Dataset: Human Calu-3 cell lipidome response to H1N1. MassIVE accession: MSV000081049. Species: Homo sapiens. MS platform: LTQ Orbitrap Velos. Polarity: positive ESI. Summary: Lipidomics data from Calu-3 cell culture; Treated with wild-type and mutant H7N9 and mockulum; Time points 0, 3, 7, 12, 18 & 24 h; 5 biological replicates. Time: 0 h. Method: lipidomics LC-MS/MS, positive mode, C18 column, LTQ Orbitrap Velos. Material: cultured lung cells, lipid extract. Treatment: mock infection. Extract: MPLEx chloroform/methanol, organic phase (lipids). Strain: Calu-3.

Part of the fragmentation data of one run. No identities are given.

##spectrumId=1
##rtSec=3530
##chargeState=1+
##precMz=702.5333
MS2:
[364.2517, 1000]
[339.2871, 259]
[684.6080, 146]
[392.2968, 79]

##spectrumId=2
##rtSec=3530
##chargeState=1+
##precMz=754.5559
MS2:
[393.3112, 1000]
[392.3526, 801]
[735.7035, 630]
[613.6548, 562]
[362.4436, 385]
[394.4400, 360]
[736.6290, 352]
[361.3815, 189]
[710.6415, 152]
[695.6749, 134]
[390.3479, 99]
[694.8258, 78]
[363.2915, 70]
[709.7600, 53]
[391.7351, 43]
[711.7513, 41]
[467.4228, 41]
[269.2625, 41]

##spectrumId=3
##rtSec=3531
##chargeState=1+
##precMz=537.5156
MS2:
[537.5167, 1000]
[95.0842, 400]
[239.2328, 318]
[297.2751, 280]
[123.1153, 224]
[109.0998, 224]
[97.1000, 187]
[282.2735, 181]
[299.3030, 135]
[99.1157, 127]
[257.2428, 109]
[300.0566, 89]
[137.1304, 82]
[113.1311, 79]
[111.1155, 74]
[149.0433, 55]
[416.0319, 52]
[299.0526, 48]
[218.2462, 47]
[126.9132, 44]
[465.0925, 44]
[467.4431, 43]
[98.9551, 41]
[495.7148, 41]
[146.8741, 40]
[142.8743, 40]
[173.9431, 40]
[166.1475, 38]

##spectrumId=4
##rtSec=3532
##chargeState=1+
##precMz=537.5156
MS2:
[281.3156, 1000]
[263.2711, 365]
[225.2818, 354]
[155.1896, 278]
[297.3145, 226]
[127.0874, 152]
[239.2375, 141]
[98.9664, 120]
[220.9857, 115]
[113.1454, 101]
[137.0577, 72]

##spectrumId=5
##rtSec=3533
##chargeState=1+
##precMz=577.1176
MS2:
[559.6966, 1000]
[264.2610, 815]
[281.0557, 604]
[355.1662, 497]
[415.4269, 459]
[239.2297, 455]
[558.6403, 287]
[221.1909, 209]
[549.2614, 200]
[219.1105, 196]
[520.3612, 183]
[546.6308, 174]
[204.9224, 138]
[151.0372, 90]
[295.1220, 75]

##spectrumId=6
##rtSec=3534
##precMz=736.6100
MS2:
[184.0704, 1000]
[185.0741, 245]
[146.9795, 113]
[186.0746, 112]
[295.3148, 72]
[294.3112, 70]
[590.5492, 70]
[612.5304, 50]

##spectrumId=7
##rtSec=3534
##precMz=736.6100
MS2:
[612.6910, 1000]
[589.6846, 957]
[611.6779, 587]
[590.7076, 538]
[292.2687, 287]
[449.4497, 172]
[692.7029, 149]
[513.7074, 101]
[592.0024, 99]
[708.3577, 95]
[693.5320, 93]
[647.1100, 85]
[613.5489, 80]
[729.9645, 70]
[266.1924, 66]
[431.4625, 62]
[448.3792, 58]
[717.2921, 52]
[184.1004, 42]

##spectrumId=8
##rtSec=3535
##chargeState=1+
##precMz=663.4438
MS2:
[495.2590, 1000]
[551.3203, 723]
[607.3817, 192]
[439.1969, 130]

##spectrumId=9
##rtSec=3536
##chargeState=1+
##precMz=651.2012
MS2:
[632.6942, 1000]
[633.5783, 665]
[331.1049, 318]
[243.0940, 229]
[493.6702, 166]
[302.3472, 122]
[295.8438, 99]
[387.1740, 95]
[227.2890, 59]

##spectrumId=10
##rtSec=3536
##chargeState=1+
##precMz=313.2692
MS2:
[313.2690, 1000]
[257.2437, 120]
[95.0843, 102]
[109.0997, 78]
[123.1151, 45]
[239.2332, 40]
[97.0999, 38]
[137.1305, 19]
[103.0739, 17]
[111.1153, 10]
[151.1457, 9]
[221.2226, 9]
[117.0892, 8]
[125.1304, 7]

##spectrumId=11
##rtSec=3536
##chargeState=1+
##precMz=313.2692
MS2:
[257.1852, 1000]
[239.1472, 973]
[95.0269, 208]
[123.1375, 179]
[137.0704, 113]
[83.0347, 91]
[221.2658, 68]
[151.1492, 53]
[139.1497, 49]
[165.0971, 44]

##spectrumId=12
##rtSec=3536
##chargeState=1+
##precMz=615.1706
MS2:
[287.0029, 1000]
[358.0623, 952]
[288.0024, 699]
[149.0426, 633]
[357.0632, 626]
[359.0604, 578]
[360.0615, 516]
[223.0779, 509]
[151.0390, 428]
[286.0053, 406]
[301.0541, 379]
[221.0812, 345]
[285.0052, 341]
[289.0003, 330]
[356.0654, 322]
[283.0434, 319]
[222.0818, 319]
[302.0557, 310]
[404.9749, 276]
[224.0788, 272]
[284.0445, 253]
[241.0885, 249]
[405.9754, 221]
[150.0417, 211]
[403.9785, 169]
[402.9755, 155]
[300.0580, 154]
[290.0036, 137]
